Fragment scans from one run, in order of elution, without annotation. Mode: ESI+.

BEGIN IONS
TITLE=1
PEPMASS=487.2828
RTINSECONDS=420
431.2172 100
104.1070 87
487.2892 63
432.2170 34
86.0944 20
285.2460 19
164.9943 15
450.8565 12
184.0789 11
146.9836 10
167.0454 10
316.9428 9
347.0721 9
450.3022 8
162.9487 8
441.7661 8
474.9199 8
140.0689 8
428.0341 8
457.7475 8
166.0667 7
314.0760 7
193.9613 7
425.1933 7
190.9033 7
357.1220 7
367.2083 7
485.2613 7
END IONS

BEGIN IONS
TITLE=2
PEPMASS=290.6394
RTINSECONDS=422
184.0724 100
125.0002 84
240.0978 68
86.0944 51
162.9463 48
118.9212 44
136.9312 39
104.1063 37
192.9576 28
180.9568 24
166.0598 20
241.1128 18
247.1065 18
223.0604 15
131.0853 14
217.2090 14
131.0038 14
205.0576 13
172.9498 13
176.9901 13
236.9711 13
247.0578 13
139.0089 13
241.0857 13
247.0876 13
91.0536 12
193.0321 12
209.0510 12
END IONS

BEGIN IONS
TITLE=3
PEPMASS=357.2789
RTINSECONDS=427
357.2791 100
173.1384 28
203.1462 26
215.1787 26
149.0601 25
163.1495 24
95.0882 22
107.0857 22
147.0794 22
339.2640 21
157.0333 21
147.1150 20
149.1329 20
161.1353 18
247.1705 17
184.0743 16
321.2278 16
119.0875 14
201.1105 14
175.1495 13
317.8382 13
339.2336 13
334.9964 13
193.1189 12
267.1529 12
279.1489 12
105.0664 12
173.0628 11
END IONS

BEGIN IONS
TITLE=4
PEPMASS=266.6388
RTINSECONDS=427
240.0959 100
184.0774 96
121.1021 66
159.0468 66
162.9932 62
86.0942 61
154.9410 56
147.0398 51
107.0878 48
131.0012 48
80.9482 45
204.0788 45
104.1011 40
162.9411 37
131.0894 30
183.0619 30
240.0529 29
227.0964 28
265.1199 28
254.1064 26
188.1498 24
125.0007 22
136.9294 16
END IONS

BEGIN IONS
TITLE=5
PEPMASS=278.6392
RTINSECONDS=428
184.0720 100
136.9313 49
104.1076 43
119.0864 30
216.9795 26
190.9709 25
180.9550 23
213.9733 22
210.0163 20
86.0984 19
133.0680 16
238.9717 16
199.9695 15
237.1185 15
140.9278 14
210.9296 14
166.0625 13
162.9991 13
258.0171 13
255.0042 12
114.9874 12
210.9496 12
112.9908 12
135.9204 12
79.0553 11
240.0967 10
205.1015 9
230.9829 9
END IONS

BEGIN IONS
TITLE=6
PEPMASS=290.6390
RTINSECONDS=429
184.0743 100
104.1055 48
240.0977 44
112.9905 43
136.9301 29
124.9993 18
162.9473 18
180.9540 16
216.9790 15
118.9224 15
185.0758 15
93.0713 14
130.9982 13
192.9581 12
86.0953 12
119.0872 12
236.9832 11
154.9424 11
172.9532 11
79.0536 9
166.0636 9
149.0144 8
254.9998 8
107.0852 8
252.0974 8
167.0289 8
210.9670 7
198.9629 7
END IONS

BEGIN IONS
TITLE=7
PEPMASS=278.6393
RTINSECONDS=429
133.0647 100
184.0726 94
93.0705 81
140.9995 62
139.0368 60
192.9546 60
131.0224 58
158.9988 58
104.1013 52
148.0378 52
112.9933 49
125.0013 47
263.1938 47
158.0431 46
153.0059 44
240.0960 44
131.0852 43
142.0308 43
167.0357 43
116.9841 42
137.9775 42
180.9561 41
208.1224 38
151.0405 36
113.0453 33
124.1220 33
215.1743 32
136.9311 30
END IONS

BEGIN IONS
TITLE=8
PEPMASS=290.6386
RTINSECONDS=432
104.1083 100
184.0707 43
180.9595 32
240.0946 25
162.9502 19
247.1216 18
198.9640 17
285.1241 17
181.0252 17
205.9934 17
118.0836 16
84.9579 16
254.9887 16
131.0869 15
261.1017 15
98.9752 14
168.0907 14
240.0267 14
229.1183 14
233.0201 14
254.1167 14
282.1274 14
214.9813 13
223.0981 13
251.2005 13
136.9279 13
276.9800 13
130.9981 12
END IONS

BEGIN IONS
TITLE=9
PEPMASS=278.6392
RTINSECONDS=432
184.0723 100
167.0440 42
112.9930 41
180.9611 36
93.0684 34
118.9201 30
198.9705 26
86.0976 26
104.1081 25
240.0982 25
104.0927 23
216.9839 22
162.9186 20
131.0021 19
91.0510 19
135.0781 18
258.0478 18
192.9703 17
270.1338 17
163.1349 16
188.0288 15
166.0659 14
178.9393 14
226.0180 14
82.0760 14
151.0416 14
244.0262 14
94.0721 14
END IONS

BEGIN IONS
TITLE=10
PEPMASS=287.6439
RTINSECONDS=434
184.0695 100
104.1090 65
276.1461 60
131.0013 48
180.9569 37
162.9430 37
135.1196 30
198.9636 28
232.9957 28
240.0987 28
160.0251 28
153.1298 25
133.1034 23
149.0947 23
181.0201 23
86.0681 22
124.9964 22
216.0618 21
86.0949 20
146.9146 20
113.9792 19
183.9967 19
192.8967 19
263.1212 19
269.0191 19
99.0758 19
118.9201 19
161.1391 19
END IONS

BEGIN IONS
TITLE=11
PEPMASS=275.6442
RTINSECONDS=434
184.0723 100
86.0973 44
240.1021 42
104.1061 37
109.1000 33
162.9471 28
241.1049 28
274.0124 23
188.9219 22
255.9957 20
269.9614 20
93.0704 19
143.0895 17
233.9252 17
158.2019 17
137.1301 16
256.0177 16
112.0147 15
161.1287 15
170.9151 15
178.9452 15
121.1206 14
149.0095 14
196.9314 14
268.0830 14
172.9446 14
123.9770 14
178.9149 14
END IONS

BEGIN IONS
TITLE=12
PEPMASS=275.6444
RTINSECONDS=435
252.9557 100
240.0960 99
237.9902 52
106.0838 44
81.0689 41
125.0014 37
196.9305 37
241.0148 32
149.1340 31
184.0753 31
162.9468 30
206.9311 30
215.9371 28
206.0482 27
222.9335 27
157.0163 26
160.0657 25
136.9283 25
167.0474 24
86.0966 24
93.0724 24
188.9287 23
111.0831 22
109.0963 20
267.1418 20
269.9768 20
112.9935 20
121.1058 20
END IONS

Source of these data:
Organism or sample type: Homo sapiens
Mass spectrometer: maXis 4G
Preparation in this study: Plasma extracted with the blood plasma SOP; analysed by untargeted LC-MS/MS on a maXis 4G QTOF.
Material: blood plasma
Clinical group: healthy
Data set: Nobel twin study blood plasma
